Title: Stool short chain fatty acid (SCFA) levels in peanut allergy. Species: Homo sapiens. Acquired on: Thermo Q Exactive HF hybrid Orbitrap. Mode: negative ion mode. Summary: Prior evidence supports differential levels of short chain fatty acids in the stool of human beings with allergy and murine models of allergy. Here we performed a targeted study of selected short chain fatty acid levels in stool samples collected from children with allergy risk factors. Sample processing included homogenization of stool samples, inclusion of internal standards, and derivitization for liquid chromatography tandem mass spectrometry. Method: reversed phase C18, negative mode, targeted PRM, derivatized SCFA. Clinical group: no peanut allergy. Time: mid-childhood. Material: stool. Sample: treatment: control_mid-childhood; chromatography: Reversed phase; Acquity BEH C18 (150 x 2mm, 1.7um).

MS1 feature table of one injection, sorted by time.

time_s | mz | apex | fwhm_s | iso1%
454 | 205.1091 | 2.0e4 | 3 | -
454 | 228.0523 | 2.0e4 | 9 | -
454 | 154.0402 | 2.0e4 | 5 | -
454 | 317.1367 | 2.0e4 | 1 | -
454 | 205.8667 | 1.9e4 | 7 | -
454 | 318.1321 | 1.9e4 | 4 | -
454 | 322.1060 | 1.8e4 | 5 | -
454 | 336.1218 | 1.8e4 | 3 | -
454 | 276.1005 | 1.7e4 | 10 | -
454 | 293.1006 | 3.1e4 | 41 | -
454 | 294.1211 | 3.1e4 | 3 | -
454 | 313.1057 | 2.7e4 | 24 | -
454 | 314.1010 | 2.6e4 | 7 | -
454 | 307.1162 | 2.6e4 | 7 | -
454 | 163.0253 | 2.5e4 | 7 | -
454 | 306.1110 | 2.5e4 | 8 | -
454 | 355.1275 | 2.5e4 | 3 | -
454 | 217.0919 | 2.4e4 | 10 | -
454 | 245.0681 | 2.3e4 | 3 | -
454 | 304.1053 | 2.3e4 | 10 | -
454 | 251.1150 | 2.3e4 | 1 | -
454 | 261.0741 | 2.3e4 | 5 | -
454 | 311.1264 | 2.3e4 | 3 | -
454 | 272.1267 | 2.3e4 | 3 | -
454 | 151.0252 | 2.2e4 | 4 | -
454 | 198.0414 | 2.2e4 | 9 | -
454 | 265.1057 | 2.2e4 | 1 | -
454 | 253.1207 | 2.1e4 | 16 | -
454 | 296.0902 | 2.1e4 | 3 | -
454 | 338.1374 | 2.1e4 | 3 | -
454 | 307.1062 | 2.1e4 | 10 | -
454 | 215.0338 | 2.1e4 | 6 | -
454 | 242.0790 | 2.1e4 | 8 | -
454 | 263.0788 | 2.0e4 | 6 | -
454 | 271.1315 | 2.0e4 | 4 | -
454 | 269.0896 | 1.8e4 | 6 | -
454 | 311.1376 | 1.8e4 | 2 | -
454 | 296.1001 | 1.8e4 | 2 | -
454 | 182.0928 | 2.0e4 | 5 | -
455 | 353.8962 | 2.1e4 | 2 | -
455 | 261.8511 | 1.5e4 | 3 | -
456 | 174.8864 | 1.7e4 | 3 | -
456 | 352.8538 | 1.7e4 | 9 | -
456 | 265.9106 | 1.7e4 | 3 | -
456 | 191.0762 | 1.8e4 | 5 | -
456 | 254.1160 | 2.2e4 | 10 | -
456 | 283.1314 | 2.0e4 | 9 | -
456 | 309.1107 | 1.9e4 | 2 | -
457 | 225.0549 | 2.3e4 | 13 | -
457 | 321.1920 | 2.2e4 | 13 | -
457 | 338.1374 | 2.2e4 | 2 | -
457 | 232.9348 | 2.0e4 | 4 | -
457 | 362.8758 | 1.9e4 | 4 | -
457 | 254.0685 | 1.8e4 | 2 | -
457 | 234.9116 | 1.7e4 | 3 | -
457 | 246.9420 | 1.7e4 | 2 | -
457 | 275.8796 | 1.5e4 | 2 | -
457 | 237.9302 | 2.1e4 | 5 | -
457 | 176.9596 | 1.8e4 | 4 | -
458 | 215.8681 | 3.0e4 | 16 | -
458 | 208.9338 | 1.7e4 | 2 | -
458 | 178.0251 | 2.7e4 | 8 | -
458 | 367.1273 | 1.6e4 | 3 | -
458 | 290.0898 | 3.2e4 | 9 | -
458 | 254.0792 | 2.5e4 | 10 | -
458 | 180.0519 | 2.3e4 | 8 | -
458 | 327.1213 | 2.1e4 | 3 | -
458 | 205.1091 | 2.0e4 | 5 | -
458 | 226.0499 | 1.8e4 | 4 | -
458 | 156.0769 | 2.3e4 | 8 | -
458 | 284.1154 | 2.1e4 | 5 | -
458 | 251.9952 | 2.0e4 | 11 | -
458 | 170.0119 | 1.6e4 | 3 | -
459 | 212.9826 | 2.0e4 | 10 | -
459 | 174.0302 | 3.5e4 | 4 | -
459 | 340.1165 | 3.4e4 | 12 | -
459 | 264.0740 | 3.2e4 | 6 | -
459 | 237.0629 | 3.2e4 | 6 | -
459 | 306.1111 | 3.1e4 | 5 | -
459 | 213.0628 | 3.0e4 | 12 | -
459 | 263.0788 | 3.0e4 | 8 | -
459 | 322.1061 | 3.0e4 | 2 | -
459 | 180.0601 | 2.9e4 | 14 | -
459 | 241.0731 | 2.9e4 | 2 | -
459 | 184.0510 | 2.9e4 | 6 | -
459 | 317.1005 | 2.9e4 | 13 | -
459 | 171.0402 | 2.9e4 | 3 | -
459 | 292.0955 | 2.9e4 | 18 | -
459 | 242.0790 | 2.8e4 | 5 | -
459 | 327.1325 | 2.8e4 | 9 | -
459 | 256.1205 | 2.8e4 | 6 | -
459 | 296.0903 | 2.8e4 | 4 | -
459 | 259.0839 | 2.6e4 | 8 | -
459 | 318.1321 | 2.5e4 | 5 | -
459 | 228.0523 | 2.5e4 | 11 | -
459 | 268.1054 | 2.5e4 | 9 | -
459 | 161.0559 | 2.4e4 | 8 | -
459 | 172.0720 | 2.4e4 | 13 | -
459 | 304.1165 | 2.4e4 | 3 | -
459 | 355.1275 | 2.4e4 | 5 | -
459 | 236.1151 | 2.4e4 | 11 | -
459 | 188.0673 | 2.4e4 | 4 | -
459 | 343.1274 | 2.3e4 | 3 | -
459 | 277.0944 | 2.3e4 | 3 | -
459 | 322.1165 | 2.3e4 | 3 | -
459 | 254.0686 | 2.3e4 | 4 | -
459 | 261.0740 | 2.3e4 | 2 | -
459 | 154.0402 | 2.3e4 | 8 | -
459 | 307.1062 | 2.3e4 | 5 | -
459 | 290.1261 | 2.2e4 | 10 | -
459 | 206.0931 | 2.2e4 | 10 | -
459 | 369.1431 | 2.2e4 | 3 | -
459 | 150.0300 | 2.2e4 | 5 | -
459 | 156.0307 | 2.2e4 | 2 | -
459 | 260.0902 | 2.2e4 | 4 | -
459 | 205.0920 | 2.1e4 | 2 | -
459 | 311.1378 | 2.1e4 | 2 | -
459 | 232.1202 | 2.1e4 | 6 | -
459 | 175.0981 | 2.0e4 | 6 | -
459 | 310.1424 | 2.0e4 | 3 | -
459 | 151.0252 | 2.0e4 | 4 | -
459 | 317.1367 | 1.9e4 | 3 | -
459 | 293.1159 | 1.9e4 | 3 | -
459 | 227.0573 | 1.8e4 | 4 | -
459 | 291.0849 | 1.6e4 | 3 | -
460 | 163.0253 | 2.1e4 | 2 | -
460 | 311.1265 | 2.0e4 | 4 | -
460 | 292.8725 | 1.9e4 | 5 | -
460 | 174.0495 | 2.3e4 | 7 | -
460 | 233.0871 | 2.1e4 | 4 | -
460 | 293.1266 | 1.9e4 | 2 | -
460 | 241.1206 | 1.9e4 | 5 | -
460 | 286.0835 | 1.8e4 | 2 | -
460 | 187.0386 | 1.8e4 | 1 | -
461 | 259.0011 | 1.8e4 | 6 | -
461 | 294.8704 | 1.6e4 | 5 | -
461 | 244.9853 | 1.9e4 | 4 | -
461 | 209.8333 | 3.0e4 | 11 | -
461 | 208.9338 | 2.1e4 | 4 | -
461 | 160.8412 | 2.1e4 | 4 | -
462 | 257.8192 | 2.0e4 | 3 | -
462 | 167.8359 | 2.0e4 | 2 | -
462 | 182.9207 | 1.9e4 | 2 | -
462 | 255.8221 | 1.7e4 | 3 | -
462 | 237.9301 | 1.7e4 | 3 | -
462 | 159.9810 | 1.4e4 | 1 | -
462 | 362.8758 | 1.7e4 | 4 | -
462 | 232.9349 | 2.2e4 | 4 | -
462 | 232.9316 | 1.9e4 | 4 | -
462 | 265.9107 | 1.5e4 | 3 | -
462 | 217.8652 | 1.4e4 | 2 | -
463 | 165.0297 | 2.6e4 | 10 | -
463 | 259.0839 | 2.4e4 | 2 | -
463 | 188.0673 | 2.0e4 | 3 | -
463 | 367.1276 | 1.8e4 | 2 | -
463 | 187.0970 | 1.8e4 | 3 | -
463 | 198.0414 | 1.8e4 | 2 | -
463 | 293.1271 | 1.8e4 | 2 | -
463 | 205.1091 | 1.5e4 | 1 | -
463 | 322.1061 | 2.1e4 | 6 | -
463 | 156.0769 | 1.8e4 | 4 | -
463 | 358.1273 | 1.5e4 | 2 | -
463 | 300.9023 | 1.5e4 | 5 | -
464 | 180.0519 | 2.4e4 | 4 | -
464 | 327.1214 | 2.1e4 | 3 | -
464 | 246.8864 | 2.1e4 | 16 | -
464 | 171.0403 | 2.0e4 | 3 | -
464 | 216.0775 | 1.7e4 | 4 | -
464 | 336.1219 | 1.6e4 | 2 | -
464 | 208.9326 | 2.0e4 | 6 | -
464 | 365.8838 | 1.9e4 | 5 | -
464 | 228.9633 | 1.6e4 | 3 | -
464 | 159.0556 | 2.3e4 | 4 | -
464 | 215.0338 | 2.1e4 | 7 | -
464 | 266.1049 | 2.0e4 | 2 | -
464 | 317.1367 | 1.9e4 | 3 | -
464 | 172.0720 | 1.9e4 | 3 | -
464 | 191.0762 | 1.7e4 | 2 | -
465 | 187.0731 | 3.4e4 | 4 | -
465 | 311.1264 | 2.6e4 | 3 | -
465 | 186.0436 | 2.3e4 | 15 | -
465 | 266.0794 | 2.1e4 | 2 | -
465 | 196.8846 | 2.0e4 | 14 | -
465 | 307.1062 | 2.0e4 | 1 | -
465 | 277.0944 | 2.0e4 | 2 | -
465 | 232.1202 | 2.0e4 | 5 | -
465 | 322.1163 | 2.0e4 | 3 | -
465 | 177.0663 | 1.9e4 | 3 | -
465 | 282.0997 | 1.8e4 | 3 | -
466 | 213.0627 | 2.6e4 | 8 | -
466 | 265.1057 | 2.5e4 | 9 | -
466 | 333.1319 | 2.3e4 | 2 | -
466 | 221.0789 | 2.3e4 | 14 | -
466 | 156.0307 | 2.2e4 | 2 | -
466 | 326.1010 | 1.7e4 | 2 | -
466 | 254.0898 | 2.4e4 | 21 | -
466 | 161.0559 | 2.2e4 | 4 | -
466 | 163.0253 | 2.5e4 | 4 | -
466 | 318.1321 | 2.0e4 | 3 | -
466 | 355.1275 | 1.9e4 | 4 | -
466 | 199.0833 | 1.9e4 | 5 | -
466 | 290.1009 | 1.9e4 | 4 | -
466 | 178.0251 | 1.8e4 | 1 | -
466 | 241.0730 | 1.7e4 | 2 | -
466 | 187.0731 | 4.0e4 | 2 | -
466 | 378.9187 | 2.0e4 | 12 | -
466 | 240.0739 | 2.0e4 | 1 | -
466 | 175.0982 | 1.8e4 | 2 | -
467 | 171.0402 | 2.1e4 | 3 | -
467 | 174.8864 | 1.9e4 | 10 | -
467 | 182.9880 | 2.6e4 | 54 | -
467 | 167.8359 | 2.3e4 | 3 | -
467 | 160.8412 | 2.2e4 | 3 | -
468 | 292.8724 | 1.5e4 | 2 | -
468 | 259.0011 | 2.1e4 | 5 | -
468 | 163.9073 | 1.5e4 | 3 | -
468 | 325.1844 | 1.4e4 | 5 | -
468 | 228.9632 | 1.3e4 | 3 | -
468 | 288.9366 | 2.1e4 | 6 | -
468 | 353.8962 | 1.8e4 | 14 | -
468 | 163.8965 | 1.5e4 | 3 | -
468 | 221.9025 | 1.4e4 | 3 | -
468 | 248.8999 | 1.1e4 | 3 | -
469 | 234.9115 | 1.4e4 | 3 | -
469 | 260.0901 | 2.1e4 | 2 | -
469 | 154.0401 | 2.1e4 | 7 | -
469 | 317.1005 | 1.9e4 | 3 | -
469 | 208.9340 | 2.0e4 | 6 | -
469 | 204.9341 | 1.9e4 | 3 | -
469 | 169.8327 | 1.9e4 | 3 | -
469 | 257.8191 | 1.8e4 | 3 | -
469 | 162.8926 | 1.8e4 | 5 | -
469 | 300.9022 | 1.6e4 | 4 | -
469 | 262.9118 | 1.5e4 | 4 | -
469 | 159.9810 | 1.4e4 | 2 | -
470 | 237.9301 | 1.9e4 | 6 | -
470 | 232.9348 | 1.7e4 | 6 | -
470 | 212.9789 | 1.6e4 | 5 | -
470 | 232.9316 | 1.5e4 | 5 | -
471 | 249.1104 | 2.3e4 | 6 | -
471 | 281.0794 | 1.9e4 | 5 | -
471 | 304.1054 | 3.1e4 | 11 | -
471 | 331.1163 | 2.8e4 | 5 | -
471 | 276.1005 | 2.7e4 | 20 | -
471 | 241.0730 | 2.5e4 | 3 | -
471 | 322.1061 | 2.3e4 | 7 | -
471 | 198.0414 | 2.3e4 | 6 | -
471 | 216.0775 | 2.1e4 | 3 | -
471 | 362.8758 | 2.0e4 | 10 | -
471 | 197.0756 | 1.9e4 | 6 | -
471 | 310.1165 | 1.9e4 | 4 | -
472 | 254.1160 | 3.2e4 | 9 | -
472 | 268.1055 | 2.9e4 | 10 | -
472 | 261.0741 | 2.7e4 | 5 | -
472 | 309.1108 | 2.5e4 | 8 | -
472 | 259.0839 | 2.5e4 | 10 | -
472 | 293.1159 | 2.4e4 | 4 | -
472 | 284.1154 | 2.4e4 | 2 | -
472 | 296.0902 | 2.4e4 | 13 | -
472 | 327.1213 | 2.4e4 | 5 | -
472 | 199.0985 | 2.3e4 | 3 | -
472 | 174.0495 | 2.2e4 | 5 | -
472 | 333.1221 | 2.2e4 | 3 | -
472 | 167.0355 | 2.1e4 | 5 | -
472 | 365.1482 | 2.1e4 | 5 | -
472 | 354.1323 | 2.1e4 | 4 | -
472 | 291.1112 | 2.1e4 | 6 | -
472 | 287.0446 | 1.9e4 | 3 | -
472 | 170.0352 | 1.9e4 | 3 | -
472 | 150.0300 | 1.9e4 | 3 | -
472 | 175.0507 | 1.9e4 | 4 | -
472 | 187.0732 | 4.3e4 | 8 | -
472 | 225.0780 | 3.1e4 | 14 | -
472 | 333.1320 | 1.9e4 | 6 | -
472 | 246.0632 | 3.7e4 | 8 | -
472 | 272.0793 | 3.7e4 | 12 | -
472 | 174.0301 | 3.6e4 | 4 | -
472 | 290.0897 | 2.9e4 | 4 | -
472 | 336.1328 | 2.7e4 | 3 | -
472 | 225.0550 | 2.7e4 | 5 | -
472 | 254.0686 | 2.7e4 | 4 | -
472 | 215.0338 | 2.5e4 | 6 | -
472 | 353.1482 | 2.5e4 | 7 | -
472 | 202.1094 | 2.5e4 | 9 | -
472 | 317.1005 | 2.4e4 | 5 | -
472 | 236.1151 | 2.4e4 | 13 | -
472 | 172.0720 | 2.4e4 | 10 | -
472 | 171.0402 | 2.2e4 | 2 | -
472 | 151.0252 | 2.1e4 | 5 | -
472 | 162.8926 | 1.8e4 | 3 | -
472 | 355.1277 | 2.2e4 | 3 | -
472 | 205.1090 | 2.2e4 | 3 | -
472 | 265.1057 | 2.0e4 | 7 | -
473 | 217.1092 | 2.3e4 | 7 | -
473 | 261.8511 | 1.5e4 | 3 | -
473 | 171.1019 | 2.7e4 | 29 | -
473 | 208.9342 | 2.1e4 | 6 | -
474 | 163.0253 | 2.4e4 | 6 | -
474 | 231.0630 | 2.3e4 | 3 | -
474 | 365.8839 | 1.8e4 | 6 | -
474 | 196.8846 | 1.7e4 | 4 | -
474 | 174.8864 | 1.7e4 | 4 | -
474 | 161.0541 | 3.0e4 | 19 | -
474 | 159.0556 | 2.0e4 | 3 | -
474 | 215.8681 | 2.3e4 | 3 | -
474 | 249.1105 | 3.2e4 | 18 | -
474 | 221.0789 | 2.7e4 | 4 | -
474 | 251.0899 | 2.1e4 | 3 | -
474 | 175.0982 | 2.0e4 | 6 | -
474 | 259.0011 | 1.8e4 | 4 | -
475 | 150.0300 | 2.0e4 | 1 | -
475 | 186.9289 | 1.8e4 | 4 | -
475 | 234.9116 | 1.6e4 | 4 | -
475 | 152.9245 | 3.0e4 | 52 | -
475 | 216.9369 | 1.8e4 | 3 | -
475 | 150.9459 | 1.7e4 | 4 | -
475 | 232.9317 | 1.5e4 | 2 | -
475 | 278.1259 | 2.9e4 | 3 | -
475 | 199.0828 | 2.3e4 | 6 | -
475 | 367.1273 | 2.3e4 | 2 | -
475 | 318.1321 | 1.9e4 | 2 | -
476 | 174.0301 | 3.3e4 | 3 | -
476 | 300.9024 | 1.4e4 | 2 | -
476 | 221.9026 | 1.3e4 | 2 | -
476 | 203.8685 | 1.7e4 | 5 | -
476 | 265.9259 | 2.9e4 | 5 | -
477 | 267.1105 | 3.3e4 | 3 | -
477 | 225.0780 | 3.2e4 | 3 | -
477 | 259.0839 | 2.2e4 | 11 | -
477 | 346.1271 | 1.9e4 | 3 | -
477 | 292.1054 | 4.5e4 | 9 | -
477 | 254.0793 | 4.1e4 | 2 | -
477 | 174.0300 | 4.0e4 | 2 | -
477 | 244.0951 | 3.8e4 | 16 | -
477 | 283.1060 | 3.8e4 | 3 | -
477 | 252.1104 | 3.7e4 | 12 | -
477 | 295.0951 | 3.5e4 | 3 | -
477 | 163.0253 | 3.5e4 | 3 | -
477 | 163.0697 | 3.5e4 | 3 | -
477 | 170.0716 | 3.4e4 | 5 | -
477 | 294.1211 | 3.2e4 | 12 | -
477 | 311.1265 | 3.2e4 | 3 | -
477 | 369.1432 | 3.2e4 | 2 | -
477 | 180.0520 | 3.1e4 | 12 | -
477 | 245.0682 | 3.1e4 | 5 | -
477 | 309.1108 | 2.9e4 | 12 | -
477 | 156.0770 | 2.8e4 | 7 | -
477 | 331.1164 | 2.8e4 | 8 | -
477 | 353.1483 | 2.8e4 | 13 | -
477 | 174.0495 | 2.8e4 | 8 | -
477 | 205.1091 | 2.7e4 | 3 | -
477 | 199.0388 | 2.7e4 | 5 | -
477 | 187.0982 | 2.7e4 | 9 | -
477 | 212.9826 | 2.7e4 | 7 | -
477 | 336.1218 | 2.6e4 | 10 | -
477 | 156.0307 | 2.6e4 | 9 | -
477 | 254.0685 | 2.6e4 | 4 | -
477 | 221.0789 | 2.5e4 | 13 | -
477 | 206.0931 | 2.5e4 | 11 | -
477 | 277.0945 | 2.5e4 | 3 | -
477 | 291.1111 | 2.4e4 | 2 | -
477 | 255.1101 | 2.4e4 | 3 | -
477 | 209.0578 | 2.4e4 | 2 | -
477 | 213.0628 | 2.4e4 | 4 | -
477 | 191.0762 | 2.3e4 | 10 | -
477 | 215.0763 | 2.3e4 | 9 | -
477 | 329.1369 | 2.3e4 | 2 | -
477 | 333.1318 | 2.2e4 | 2 | -
477 | 290.1009 | 2.1e4 | 3 | -
477 | 171.0402 | 2.0e4 | 8 | -
478 | 304.1165 | 2.6e4 | 2 | -
478 | 294.9535 | 2.3e4 | 5 | -
478 | 269.0895 | 2.2e4 | 5 | -
478 | 358.1273 | 2.1e4 | 2 | -
478 | 213.0549 | 1.8e4 | 4 | -
478 | 260.0902 | 1.8e4 | 3 | -
479 | 365.8841 | 1.9e4 | 4 | -
479 | 174.0296 | 3.4e4 | 2 | -
479 | 254.0897 | 3.0e4 | 21 | -
479 | 265.1057 | 2.2e4 | 3 | -
479 | 336.1329 | 2.0e4 | 2 | -
479 | 241.8825 | 2.1e4 | 4 | -
479 | 235.9443 | 1.9e4 | 6 | -
479 | 246.8864 | 1.7e4 | 2 | -
480 | 174.8865 | 1.9e4 | 4 | -
480 | 232.9349 | 1.6e4 | 2 | -
480 | 187.0386 | 2.7e4 | 13 | -
480 | 365.1481 | 2.4e4 | 2 | -
480 | 317.1369 | 2.0e4 | 2 | -
480 | 333.1219 | 2.0e4 | 2 | -
481 | 305.1270 | 2.3e4 | 3 | -
481 | 215.0338 | 2.2e4 | 17 | -
481 | 292.8725 | 1.6e4 | 3 | -
481 | 323.1376 | 4.7e4 | 4 | -
481 | 174.0300 | 4.6e4 | 3 | -
481 | 337.1170 | 4.4e4 | 2 | -
481 | 227.0936 | 4.4e4 | 5 | -
481 | 241.0943 | 4.3e4 | 12 | -
481 | 249.0894 | 4.2e4 | 15 | -
481 | 296.0903 | 4.2e4 | 5 | -
